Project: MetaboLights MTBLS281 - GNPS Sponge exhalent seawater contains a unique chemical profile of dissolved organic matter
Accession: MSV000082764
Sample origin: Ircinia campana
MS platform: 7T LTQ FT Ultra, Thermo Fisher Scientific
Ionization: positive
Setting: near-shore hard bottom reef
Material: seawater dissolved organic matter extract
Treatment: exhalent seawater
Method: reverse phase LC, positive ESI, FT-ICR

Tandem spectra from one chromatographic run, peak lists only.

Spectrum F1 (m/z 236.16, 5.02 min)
218.133 999
190.101 261
192.020 167
218.990 156
120.967 154
208.022 120
176.063 89
193.944 73
179.984 69
204.014 68
206.086 61
175.129 55
200.093 49
190.926 41
152.040 38
164.093 37
148.124 37
177.890 37
162.069 34

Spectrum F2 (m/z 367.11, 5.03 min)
349.066 999
348.057 312
350.025 290
321.039 123
323.023 92
322.183 86
306.093 73
331.099 59
332.117 55
307.011 55
305.074 55
330.151 48
304.073 41
335.084 41
320.267 34
303.073 34
338.955 30

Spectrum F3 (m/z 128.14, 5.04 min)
110.957 999
82.943 448
100.990 105
109.896 86
71.881 81
99.986 58

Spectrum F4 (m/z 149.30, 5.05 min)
130.906 999
132.073 512
121.000 313
107.007 188
104.075 142
128.045 122
122.047 117
104.929 93
106.049 85
86.982 82
133.977 76
108.022 70
127.002 63
112.868 44
87.995 39
115.121 32

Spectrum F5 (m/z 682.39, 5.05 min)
664.210 999
665.179 524
620.246 213
638.076 161
646.243 156
647.019 134
645.627 87
608.551 76
660.568 74
623.829 61
628.887 58
639.256 55
362.325 55
513.347 55
583.010 54
636.262 49
602.999 48
393.102 45
335.239 44
341.199 43
605.073 42
494.256 40

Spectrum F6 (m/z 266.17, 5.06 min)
248.107 999
222.146 214
249.087 194
220.008 150
206.047 84
230.056 73
204.080 54
208.091 51
238.161 42
224.153 39
196.253 37
210.146 35
202.050 34
230.930 33
107.989 32
234.126 32
174.031 32

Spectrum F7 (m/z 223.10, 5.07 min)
148.004 999
149.014 354
205.007 270
101.936 260
204.033 142
102.983 67
176.933 61
179.911 61
179.096 48
180.984 43
130.004 39
146.910 34
162.023 33
88.048 33
195.206 30

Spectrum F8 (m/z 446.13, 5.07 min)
428.075 999
429.018 743
411.089 360
427.225 281
410.092 148
401.151 145
402.213 117
400.133 84
393.090 83
348.104 61
364.150 60
358.119 52
385.176 50
403.223 48
383.095 48
316.038 43
409.210 35
384.248 34
437.386 33
392.020 32

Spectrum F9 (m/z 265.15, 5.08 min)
247.043 999
221.092 395
248.133 142
219.082 122
237.144 78
229.236 61
220.102 59
206.114 49
205.183 49
222.030 48
203.043 40
223.094 40
235.186 37
233.294 36
164.978 34

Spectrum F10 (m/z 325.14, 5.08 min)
307.047 999
268.099 930
269.101 392
308.020 196
279.039 147
325.142 137
289.123 83
281.046 70
265.083 57
306.054 55
212.120 36
261.071 34
264.106 33
263.100 30

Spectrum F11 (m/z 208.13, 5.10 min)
190.062 999
130.914 467
149.004 280
191.142 141
162.023 129
166.030 125
152.142 116
164.078 101
180.014 67
102.972 66
165.069 58
166.978 55
150.190 48
163.088 47
151.101 44
177.099 43
176.172 37
106.980 31

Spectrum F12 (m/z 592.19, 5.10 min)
574.056 999
575.088 377
556.951 271
555.901 162
546.179 121
538.107 117
573.256 77
539.018 60
583.497 56
529.064 54
528.129 42
543.048 42
548.266 40
531.081 40
510.955 39
570.734 39
530.305 37
504.469 36
582.856 35
464.225 34
489.263 34
549.997 33

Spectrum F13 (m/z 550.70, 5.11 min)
532.065 999
533.041 850
515.098 240
514.020 195
488.986 102
488.138 84
507.210 81
504.189 76
496.923 62
534.041 60
541.500 54
460.994 52
504.866 51
490.171 50
516.116 50
407.191 49
506.537 41
491.188 38
409.397 37
463.136 34
521.430 34
505.462 33

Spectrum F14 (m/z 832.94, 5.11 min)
815.026 999
814.003 597
796.314 448
789.180 413
761.072 262
433.293 237
724.068 229
753.106 222
623.115 215
377.273 214
788.322 213
797.203 204
771.111 191
464.990 186
581.881 180
529.002 164
758.234 162
823.178 154
493.299 151
770.301 132
815.975 123
823.989 123

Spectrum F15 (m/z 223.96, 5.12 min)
149.982 999
147.972 743
149.047 683
206.078 387
205.043 368
101.952 323
103.008 125
180.986 75
181.931 73
178.002 71
179.952 57
129.987 53
75.891 52
177.028 52
163.058 51
179.100 45
163.982 41
131.034 40
207.018 39
83.890 39
131.855 37
196.020 35

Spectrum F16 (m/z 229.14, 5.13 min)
210.980 999
201.088 231
146.933 177
212.014 139
183.046 132
129.017 129
184.175 127
193.149 101
115.953 88
169.058 80
185.151 63
170.033 59
220.123 53
186.009 52
172.803 46
141.029 41
188.052 38
159.154 30

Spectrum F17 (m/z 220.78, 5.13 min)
203.064 999
202.020 561
177.987 227
179.007 195
176.120 150
193.086 145
177.001 130
203.994 122
175.095 115
160.928 105
174.072 103
192.084 101
164.149 86
159.998 78
189.037 67
150.115 63
162.152 62
162.963 57
135.948 55
147.993 52
149.170 52
205.101 47

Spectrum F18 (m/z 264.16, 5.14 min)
246.018 999
246.906 277
217.980 173
220.197 131
203.977 103
189.979 94
228.096 91
236.148 65
202.223 64
205.079 64
206.069 63
221.164 59
222.087 51
176.184 46
192.219 40
219.070 36
234.162 35
191.006 35
178.092 32
231.923 32
180.139 31
173.081 30

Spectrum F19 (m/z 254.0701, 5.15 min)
101.970 999
179.978 386
236.058 161
83.941 108
162.001 97
130.014 71
235.204 45
148.013 43
170.025 39

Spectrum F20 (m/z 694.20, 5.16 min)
676.217 999
650.124 308
677.147 294
658.306 185
675.566 182
659.039 147
622.789 120
649.446 100
631.914 87
633.145 86
647.960 85
616.187 77
613.120 74
489.298 67
669.797 65
346.223 57
672.014 54
379.165 53
488.190 50
412.830 48
588.092 46
445.369 45

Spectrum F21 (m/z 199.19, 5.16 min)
181.036 999
181.982 238
158.043 211
153.035 192
171.025 175
166.969 146
163.153 143
156.965 88
154.010 70
100.074 68
68.936 62
126.932 62
95.050 61
96.932 58
139.051 58
98.026 56
83.926 56
128.158 55
122.097 55
155.056 55
123.948 54
140.087 51

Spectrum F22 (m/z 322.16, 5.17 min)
304.111 999
305.119 269
278.124 199
276.131 170
286.058 113
262.188 74
277.033 73
260.108 71
286.999 57
294.069 52
258.104 46
312.944 46
250.258 35
263.144 34
259.096 32

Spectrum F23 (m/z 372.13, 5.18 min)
354.034 999
354.954 338
353.118 329
336.085 145
328.078 91
326.155 91
311.134 79
336.951 74
327.040 65
325.155 42
312.214 35
363.133 34
300.331 34
344.075 32
310.076 32
309.201 32
308.152 31

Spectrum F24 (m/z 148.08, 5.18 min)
129.969 999
57.898 897
130.907 443
120.070 418
114.033 324
87.992 302
102.040 181
105.930 136
112.091 122
76.067 99
74.074 83
120.841 75
62.007 63
55.910 55
92.933 50
91.869 47
102.999 45
103.949 44
115.028 39
112.963 32
115.863 32

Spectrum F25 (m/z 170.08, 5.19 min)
152.014 999
127.945 721
141.957 272
152.962 235
109.897 229
110.940 161
124.018 139
126.012 90
109.077 64
138.004 64
143.118 62
98.026 62
111.884 61
113.975 58
126.990 45
125.072 44
128.952 37

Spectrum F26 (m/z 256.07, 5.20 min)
181.977 999
101.936 811
150.006 712
238.099 555
237.111 288
103.002 144
196.030 122
179.906 119
181.033 100
83.986 100
220.089 90
239.053 90
210.020 85
228.086 81
223.034 57
214.046 50
211.052 48
130.026 48
222.199 43
162.996 41
148.085 40
164.070 39

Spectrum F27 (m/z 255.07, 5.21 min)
102.006 999
179.914 438
237.049 177
236.037 169
83.903 116
222.093 110
103.022 106
162.003 89
181.007 78
129.956 60
211.960 52
148.111 39
209.080 38
170.072 34

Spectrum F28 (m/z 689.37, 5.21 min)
671.118 999
644.905 222
653.118 207
672.156 189
617.323 146
653.984 117
582.002 92
645.577 89
626.728 85
603.631 80
486.024 79
635.363 78
628.755 74
625.915 73
643.994 72
628.113 70
461.242 67
472.386 62
339.213 59
627.465 56
608.668 54
468.667 53

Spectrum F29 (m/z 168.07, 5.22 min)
125.953 999
149.989 443
139.949 108
151.058 107
111.927 68
136.073 62
121.982 45
141.151 37
123.974 35
109.924 35
98.038 31

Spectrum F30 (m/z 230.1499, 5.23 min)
212.081 999
113.932 494
194.042 270
213.082 246
170.077 195
126.075 182
96.893 172
186.233 128
111.992 126
202.014 126
184.113 122
95.974 119
153.166 103
152.090 97
83.021 92
125.051 84
111.066 68
168.074 67
171.064 65
102.020 64
195.242 61
198.157 58

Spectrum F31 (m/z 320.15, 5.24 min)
302.065 999
258.193 115
303.054 114
284.053 88
276.031 87
274.122 73
246.242 50
230.092 47
260.126 38

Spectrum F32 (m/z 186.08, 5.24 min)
168.024 999
125.995 183
144.109 173
140.029 131
158.057 75
141.944 67
169.025 50
149.916 41
130.059 37
126.948 33

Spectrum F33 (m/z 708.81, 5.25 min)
691.083 999
690.072 746
672.085 330
673.039 242
664.259 211
647.183 180
654.863 162
665.346 151
531.786 99
662.052 84
646.070 84
618.696 69
412.192 61
630.137 59
547.802 56
636.052 53
510.620 51
611.992 45
613.663 42
622.190 41
677.242 40
685.485 35

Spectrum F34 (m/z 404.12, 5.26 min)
386.071 999
387.116 419
369.023 174
368.221 169
360.174 139
358.216 117
344.134 56
342.297 51
376.048 44
314.085 42
340.918 39
346.219 35
361.303 34
345.181 32
350.038 30

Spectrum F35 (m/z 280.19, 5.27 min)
262.090 999
263.091 238
205.995 211
236.212 205
234.170 139
218.151 113
219.977 113
244.158 110
235.094 74
252.093 68
238.199 51
150.101 50
180.081 46
221.204 42
163.976 39
248.064 38
192.208 37
178.057 35
177.032 35
250.196 35
193.202 34

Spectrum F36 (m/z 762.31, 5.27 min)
744.126 999
726.120 172
745.092 132
700.082 108
684.489 101
489.019 98
718.397 90
450.334 90
672.280 89
449.232 83
305.370 82
727.062 79
392.230 73
732.595 70
731.234 63
379.069 62
717.251 62
739.206 61
554.605 60
341.224 57
540.419 53
738.170 53

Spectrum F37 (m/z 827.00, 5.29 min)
808.167 999
808.977 665
791.254 330
782.419 297
783.190 199
700.577 194
818.052 143
469.248 134
484.155 129
781.520 117
790.138 110
765.272 108
452.234 106
556.169 106
651.501 102
410.139 101
754.848 100
751.228 92
522.237 87
667.149 87
542.370 79
534.205 75

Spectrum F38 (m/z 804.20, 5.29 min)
786.074 999
760.097 273
743.454 143
787.237 114
452.287 83
750.465 83
763.917 77
759.158 68
416.445 66
376.261 60
768.505 59
596.034 55
738.324 54
795.084 53
307.183 53
794.185 53
785.071 44
773.993 44
660.233 44
732.060 42
724.182 40
299.289 38

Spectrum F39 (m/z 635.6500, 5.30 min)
617.206 999
618.124 714
599.063 245
600.134 200
590.991 144
590.074 101
573.166 96
626.077 89
574.104 85
571.081 63
619.433 61
626.644 56
592.369 52
557.081 51
583.023 45
591.741 45
486.927 41
602.883 41
555.997 41
479.328 40
615.240 39
563.404 37

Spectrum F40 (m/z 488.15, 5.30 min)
470.067 999
471.037 490
453.041 325
469.143 205
452.203 181
434.940 108
444.263 101
426.075 80
443.240 79
442.089 66
451.390 45
423.752 37
479.466 31
329.091 31
465.994 31

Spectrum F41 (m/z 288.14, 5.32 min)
270.100 999
168.093 536
252.239 360
234.146 192
244.005 133
271.052 120
242.041 69
151.126 61
269.103 61
138.025 60
260.190 58
226.116 41
216.157 35
228.129 35
243.167 31

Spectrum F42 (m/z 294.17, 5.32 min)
276.145 999
276.978 184
250.057 148
248.127 148
230.141 121
234.114 84
232.223 82
275.206 77
258.067 74
249.136 72
235.190 59
252.158 54
266.057 48
251.086 47
220.151 41
262.157 38
236.151 38
206.088 33
95.891 30

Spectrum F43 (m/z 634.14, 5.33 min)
616.131 999
615.186 293
616.985 217
590.082 213
598.149 174
599.148 141
589.128 111
597.030 86
625.554 70
536.053 70
572.357 64
515.479 60
537.578 57
454.264 57
588.178 55
513.195 48
545.411 43
519.361 39
555.156 36
581.180 36
436.207 34
562.978 34

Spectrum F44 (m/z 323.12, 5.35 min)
305.065 999
305.972 146
277.128 145
279.146 98
287.075 88
262.113 67
262.907 49
219.062 43
278.045 42
261.085 41
295.096 33

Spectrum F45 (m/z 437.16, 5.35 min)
419.047 999
420.066 240
418.242 238
401.066 125
393.228 104
392.172 83
391.077 76
375.173 63
373.160 62
376.056 59
409.028 45
374.201 33
402.112 32
363.186 31

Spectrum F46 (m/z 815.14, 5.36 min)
797.371 999
796.703 616
806.737 408
798.211 271
778.938 261
677.848 260
638.841 228
753.212 209
770.954 203
733.213 190
350.307 182
636.157 172
726.579 163
625.660 149
779.834 142
451.051 140
444.801 140
795.667 138
774.826 137
786.448 134
459.014 131
378.165 107

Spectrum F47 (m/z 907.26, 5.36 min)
889.053 999
888.542 794
890.219 516
871.048 385
773.492 370
867.550 363
852.624 344
486.323 270
689.182 265
544.168 239
875.838 239
889.567 226
362.103 221
870.356 219
853.189 214
790.326 192
650.033 183
794.477 183
776.250 167
783.308 163
686.601 161
537.232 152

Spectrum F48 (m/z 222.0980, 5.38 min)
147.954 999
101.944 290
204.075 173
129.932 58
179.939 57
158.105 34
146.979 32

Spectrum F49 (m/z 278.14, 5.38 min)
260.107 999
232.065 214
261.135 178
234.055 171
233.009 122
235.079 118
242.084 105
216.159 105
218.013 91
250.025 88
204.000 67
236.121 59
174.163 57
214.231 48
219.158 47
202.042 45
222.154 42
247.964 42
205.228 39
220.229 39
243.083 39
217.105 38

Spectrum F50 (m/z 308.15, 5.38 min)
290.082 999
291.129 293
289.166 244
262.101 229
264.121 177
272.128 120
263.126 111
246.141 90
280.087 76
248.029 75
208.080 68
273.191 56
261.226 52
244.113 48
204.220 47
265.067 45
245.144 43
234.197 41
266.189 40
248.866 33
247.021 33
222.098 33

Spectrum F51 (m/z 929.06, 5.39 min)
884.129 999
910.368 740
888.114 543
916.470 392
639.630 308
909.808 293
891.960 286
542.283 272
857.127 247
549.920 224
749.291 219
811.983 219
629.282 210
911.469 189
367.123 183
893.029 168
798.368 141
521.402 130
572.306 122
897.073 120
823.292 104
754.925 98

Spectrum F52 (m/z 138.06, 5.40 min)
95.951 999
109.932 746
111.020 717
119.966 601
97.014 420
120.949 249
102.033 124
72.090 75
122.885 34

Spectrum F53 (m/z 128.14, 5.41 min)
110.946 999
82.924 482
71.913 172
100.940 125
85.892 109
109.943 95
73.913 90
99.907 83
84.972 46

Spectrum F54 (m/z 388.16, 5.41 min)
370.104 999
371.028 413
352.111 164
344.129 156
352.984 135
342.098 114
343.110 65
325.121 61
324.093 49
328.098 42
334.989 36
358.166 33
360.379 32

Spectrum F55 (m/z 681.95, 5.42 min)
664.143 999
663.155 618
646.108 323
637.173 220
645.182 180
664.987 162
636.032 156
637.897 120
646.981 98
628.006 94
509.106 88
620.060 81
496.189 78
672.656 71
447.802 69
348.196 69
639.233 62
567.620 62
565.131 61
556.366 58
635.191 57
590.874 55

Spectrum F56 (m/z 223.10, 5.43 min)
148.002 999
101.953 285
148.956 280
205.073 246
204.043 168
179.997 84
72.878 59
178.081 59
103.050 59
129.977 54
177.011 41
157.991 31
180.909 31

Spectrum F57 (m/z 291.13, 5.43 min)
273.083 999
272.091 290
274.078 258
244.974 177
247.068 145
246.117 105
263.200 94
244.156 76
168.104 74
229.141 71
128.007 68
231.134 67
165.967 61
232.168 57
254.964 56
188.043 56
230.137 54
235.048 54
261.102 53
248.055 48
262.101 45
248.993 44

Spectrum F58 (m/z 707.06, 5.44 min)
689.062 999
688.154 783
663.066 339
689.969 274
671.212 159
675.256 153
670.245 149
672.015 142
690.984 115
662.271 99
691.981 70
546.738 65
646.153 63
500.215 60
586.060 57
606.921 55
545.431 54
658.037 52
405.132 49
652.890 48
387.261 48
644.678 47

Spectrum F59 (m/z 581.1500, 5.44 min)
563.127 999
562.269 454
564.192 301
537.046 215
545.035 211
536.304 179
544.135 116
535.005 97
546.157 68
519.281 64
493.110 52
520.259 45
527.039 44
483.123 41
508.177 41
452.198 40
458.959 40
534.144 39
491.241 35
501.254 34
548.052 33
477.056 31

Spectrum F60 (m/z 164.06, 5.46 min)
121.889 999
146.875 252
86.994 133
82.905 116
112.913 109
135.853 97
89.874 62
145.890 62
104.996 55
106.963 38
100.890 37
